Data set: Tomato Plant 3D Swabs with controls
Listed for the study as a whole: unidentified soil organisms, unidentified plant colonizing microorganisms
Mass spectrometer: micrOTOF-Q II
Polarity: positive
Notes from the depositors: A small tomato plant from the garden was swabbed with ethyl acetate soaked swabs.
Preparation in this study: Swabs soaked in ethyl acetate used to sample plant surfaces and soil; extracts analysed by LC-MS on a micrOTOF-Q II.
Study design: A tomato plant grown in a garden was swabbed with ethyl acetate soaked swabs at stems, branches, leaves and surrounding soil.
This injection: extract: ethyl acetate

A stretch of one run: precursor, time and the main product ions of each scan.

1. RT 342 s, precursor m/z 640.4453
150.126 3, 253.067 3, 636.928 4, 637.196 5,
637.435 9, 637.653 3, 638.430 3, 640.445 100

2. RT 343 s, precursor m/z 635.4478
212.123 9, 409.181 26, 459.304 11, 520.322 9,
521.308 63, 522.304 18, 523.321 11, 632.454 23,
633.436 100, 635.445 70

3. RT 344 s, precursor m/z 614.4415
372.174 1, 390.190 9, 391.191 2, 446.256 2,
502.313 30, 503.317 10, 504.323 1, 558.376 1,
614.440 100

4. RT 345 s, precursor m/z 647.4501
311.072 2, 405.189 3, 423.196 7, 424.202 2,
517.311 6, 518.316 3, 535.322 35, 536.330 7,
537.329 2, 647.449 100

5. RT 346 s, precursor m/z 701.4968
274.142 5, 320.155 11, 375.186 6, 459.318 10,
528.321 10, 589.378 27, 590.386 9, 640.447 13,
641.461 8, 701.503 100

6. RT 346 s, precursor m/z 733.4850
279.087 13, 449.216 30, 561.337 41, 621.359 13,
673.463 66, 674.471 28, 675.475 13, 730.525 14,
731.559 20, 733.486 100

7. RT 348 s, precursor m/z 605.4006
150.129 33, 225.078 20, 469.330 22, 493.284 17,
545.383 38, 546.380 11, 563.371 12, 602.438 15,
603.435 22, 605.405 100

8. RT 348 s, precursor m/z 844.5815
150.127 23, 678.417 4, 758.466 4, 785.574 4,
841.570 49, 841.916 38, 842.251 46, 842.576 70,
842.927 11, 844.585 100

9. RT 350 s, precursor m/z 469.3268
189.017 2, 329.174 16, 330.178 11, 427.367 3,
466.365 8, 467.378 24, 467.780 2, 469.331 100

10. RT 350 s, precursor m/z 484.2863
244.083 6, 316.111 2, 317.107 3, 374.225 3,
441.367 1, 444.320 1, 481.393 3, 484.291 100

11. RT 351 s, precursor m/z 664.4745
278.139 21, 324.144 13, 334.199 15, 492.335 12,
510.337 14, 550.370 17, 552.354 45, 553.355 21,
662.495 41, 664.479 100

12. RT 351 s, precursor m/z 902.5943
285.115 30, 303.127 28, 314.177 30, 342.173 36,
349.129 33, 670.438 28, 842.583 64, 843.581 26,
900.581 36, 902.602 100

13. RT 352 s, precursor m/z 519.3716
150.090 7, 235.137 8, 407.244 32, 408.242 30,
477.335 9, 479.346 5, 481.344 6, 516.338 7,
517.375 10, 519.375 100

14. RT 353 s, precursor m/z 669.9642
150.129 6, 318.198 5, 542.688 6, 553.345 7,
554.353 8, 561.349 5, 665.468 17, 666.484 35,
667.481 29, 669.966 100

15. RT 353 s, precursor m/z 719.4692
150.126 24, 249.076 17, 265.070 18, 335.221 34,
336.219 22, 391.283 21, 658.463 27, 716.508 18,
717.508 28, 719.472 100

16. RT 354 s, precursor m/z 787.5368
150.129 30, 305.153 65, 361.201 29, 593.413 22,
615.396 24, 705.541 44, 706.547 24, 727.521 100,
728.525 53, 787.543 80

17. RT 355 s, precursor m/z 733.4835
279.087 17, 449.214 7, 561.341 16, 621.362 18,
622.370 6, 673.465 20, 674.470 9, 730.525 12,
731.531 7, 733.488 100

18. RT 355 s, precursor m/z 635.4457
409.183 5, 410.177 2, 411.200 3, 521.309 12,
522.314 4, 523.324 19, 524.325 6, 577.368 1,
633.435 39, 635.449 100

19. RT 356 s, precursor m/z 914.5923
308.165 19, 326.175 21, 400.178 16, 418.187 17,
682.428 23, 794.552 21, 854.578 41, 855.584 24,
856.590 19, 914.597 100

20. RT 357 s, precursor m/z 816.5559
259.099 27, 293.173 30, 305.108 24, 323.113 40,
391.284 31, 644.418 27, 756.537 56, 759.501 39,
814.560 27, 816.561 100

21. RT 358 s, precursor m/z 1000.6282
313.184 68, 340.189 72, 352.188 51, 358.200 50,
380.187 73, 398.196 65, 404.200 43, 941.631 62,
942.641 84, 1000.636 100

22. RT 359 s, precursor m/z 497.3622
494.565 100, 495.389 7, 495.565 85

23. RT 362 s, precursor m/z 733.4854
279.090 68, 297.099 28, 477.326 18, 561.337 27,
621.358 16, 673.463 43, 674.463 20, 730.519 24,
731.526 16, 733.485 100

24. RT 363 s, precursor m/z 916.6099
314.173 31, 360.178 30, 378.187 30, 796.568 24,
854.579 22, 855.596 21, 856.594 53, 857.598 21,
914.601 42, 916.611 100

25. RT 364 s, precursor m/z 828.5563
288.159 38, 334.165 53, 486.280 39, 598.404 45,
658.426 47, 710.531 31, 768.534 41, 770.555 100,
771.555 38, 828.563 80

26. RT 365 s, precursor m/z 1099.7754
313.181 84, 314.185 15, 460.227 4, 553.388 100,
554.390 21, 555.391 9, 569.380 11, 647.457 6,
1041.690 6, 1042.683 4

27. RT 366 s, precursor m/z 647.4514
213.079 2, 423.200 5, 477.317 3, 535.324 21,
536.328 8, 537.338 10, 538.344 2, 589.442 6,
591.386 2, 647.450 100

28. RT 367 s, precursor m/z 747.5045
251.095 37, 269.104 13, 463.230 11, 575.358 18,
635.377 11, 687.482 25, 688.492 15, 744.542 19,
745.543 12, 747.507 100

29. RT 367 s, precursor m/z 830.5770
277.111 15, 288.159 13, 334.167 22, 486.286 20,
598.410 18, 658.429 16, 770.556 36, 771.558 15,
828.566 21, 830.581 100

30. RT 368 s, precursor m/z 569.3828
329.190 1, 391.292 1, 401.202 2, 565.397 2,
566.379 5, 566.618 4, 567.403 3, 569.384 100

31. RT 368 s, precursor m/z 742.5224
251.093 28, 308.151 33, 460.264 48, 572.390 78,
630.398 35, 632.413 45, 684.519 88, 685.519 32,
687.478 31, 742.525 100

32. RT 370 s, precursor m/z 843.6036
254.156 63, 300.163 73, 318.171 58, 346.166 100,
498.282 81, 610.408 54, 782.555 91, 783.569 65,
841.584 79, 841.923 70

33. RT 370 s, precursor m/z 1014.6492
329.186 23, 352.191 40, 398.200 37, 416.210 46,
782.486 26, 895.638 22, 954.628 45, 955.655 100,
956.649 36, 1014.638 60

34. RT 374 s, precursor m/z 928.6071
326.177 33, 344.187 24, 372.181 47, 390.193 32,
756.465 25, 808.559 26, 868.593 43, 869.621 100,
870.623 40, 928.617 89

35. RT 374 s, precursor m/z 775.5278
150.129 14, 477.208 7, 551.285 11, 645.394 14,
663.412 28, 664.408 9, 665.402 10, 772.568 8,
773.563 7, 775.528 100

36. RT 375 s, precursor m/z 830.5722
259.097 54, 270.148 33, 277.110 70, 295.120 88,
314.141 38, 334.161 32, 717.456 41, 768.544 40,
773.510 40, 828.566 100

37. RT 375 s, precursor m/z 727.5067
656.487 5, 658.504 14, 659.511 5, 661.467 100,
662.470 22, 663.475 3, 724.847 3, 725.172 7,
725.532 4, 727.511 84

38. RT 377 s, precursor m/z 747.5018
205.086 16, 233.080 19, 251.092 100, 252.098 14,
687.476 31, 688.500 35, 689.500 15, 744.532 29,
745.534 19, 747.501 68

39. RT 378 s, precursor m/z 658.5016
207.066 12, 225.077 37, 377.191 17, 489.314 52,
546.371 25, 547.376 12, 549.336 41, 601.440 76,
602.442 15, 658.500 100

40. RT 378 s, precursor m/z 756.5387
256.133 9, 274.144 9, 320.150 31, 472.265 26,
584.390 27, 585.394 10, 644.410 14, 696.517 24,
697.516 13, 756.537 100

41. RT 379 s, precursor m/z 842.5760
300.161 20, 346.165 40, 364.175 16, 610.410 15,
670.428 15, 671.449 13, 782.550 32, 783.578 34,
784.582 19, 842.577 100

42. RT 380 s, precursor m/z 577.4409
271.192 5, 272.199 15, 295.190 6, 406.296 7,
463.285 4, 464.290 6, 517.417 7, 518.431 5,
575.428 28, 577.446 100

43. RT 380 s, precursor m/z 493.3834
205.107 3, 269.134 12, 381.260 37, 382.260 12,
383.264 2, 490.436 4, 491.398 3, 493.381 100

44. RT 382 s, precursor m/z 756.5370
150.130 11, 274.148 10, 320.149 20, 472.265 18,
584.392 27, 585.401 7, 644.412 16, 696.515 26,
697.524 11, 756.538 100

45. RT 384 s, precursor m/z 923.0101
250.919 24, 433.943 19, 451.942 21, 543.950 18,
565.958 63, 675.974 20, 677.975 83, 678.954 19,
789.988 100, 923.014 75

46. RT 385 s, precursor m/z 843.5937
282.147 33, 300.159 27, 301.144 14, 346.163 47,
731.484 15, 782.550 14, 783.577 31, 841.574 26,
841.907 33, 843.599 100

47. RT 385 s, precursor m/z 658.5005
225.077 39, 377.194 21, 434.252 20, 437.212 19,
489.318 39, 546.370 33, 549.342 51, 601.445 58,
656.484 25, 658.504 100

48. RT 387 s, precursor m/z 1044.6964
340.191 36, 368.184 25, 386.195 30, 432.199 25,
812.524 29, 924.651 31, 984.678 46, 985.672 30,
1042.683 31, 1044.698 100

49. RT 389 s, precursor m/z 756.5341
150.126 2, 320.152 3, 321.149 1, 575.424 3,
576.437 1, 644.427 1, 696.515 2, 697.508 1,
712.441 1, 756.534 100

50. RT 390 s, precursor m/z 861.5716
212.120 22, 293.109 23, 311.114 37, 351.109 25,
577.293 21, 689.428 27, 801.548 59, 802.560 28,
803.556 38, 861.573 100

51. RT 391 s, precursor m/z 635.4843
295.184 4, 353.231 24, 354.236 4, 463.296 2,
475.052 3, 575.422 12, 576.428 3, 593.448 3,
633.457 8, 635.486 100

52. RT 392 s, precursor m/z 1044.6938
340.192 22, 341.186 19, 350.180 21, 368.190 33,
432.206 23, 575.424 45, 984.681 39, 985.681 29,
1042.680 27, 1044.692 100

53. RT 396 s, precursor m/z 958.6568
303.126 23, 342.174 20, 349.129 35, 388.178 19,
406.187 19, 726.494 28, 786.515 19, 898.639 37,
901.607 21, 958.655 100

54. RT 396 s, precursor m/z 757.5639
319.123 8, 376.251 10, 403.256 15, 431.248 20,
432.243 16, 515.378 36, 516.379 12, 645.442 25,
646.446 13, 757.569 100

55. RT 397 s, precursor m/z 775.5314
267.085 5, 477.212 4, 551.277 9, 589.335 4,
663.407 28, 664.413 13, 665.416 4, 717.522 5,
719.470 4, 775.531 100

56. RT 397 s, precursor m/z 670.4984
283.266 7, 311.302 11, 446.254 17, 447.251 8,
558.375 43, 559.382 16, 601.360 6, 667.520 13,
668.508 9, 670.499 100

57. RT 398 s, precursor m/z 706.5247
150.130 43, 260.133 20, 316.192 23, 362.191 26,
390.186 19, 436.270 27, 482.271 23, 548.394 23,
594.401 67, 706.525 100

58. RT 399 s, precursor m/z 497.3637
158.966 3, 263.199 3, 329.189 2, 482.472 3,
494.397 2, 495.360 2, 495.568 4, 497.364 100

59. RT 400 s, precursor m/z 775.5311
267.090 9, 285.099 6, 551.274 5, 663.402 24,
664.412 13, 665.421 10, 717.526 11, 720.467 6,
773.068 10, 775.532 100

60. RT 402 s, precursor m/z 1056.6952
334.185 25, 352.196 20, 370.199 20, 380.185 36,
398.193 53, 444.207 30, 824.532 17, 996.677 39,
997.688 33, 1056.701 100
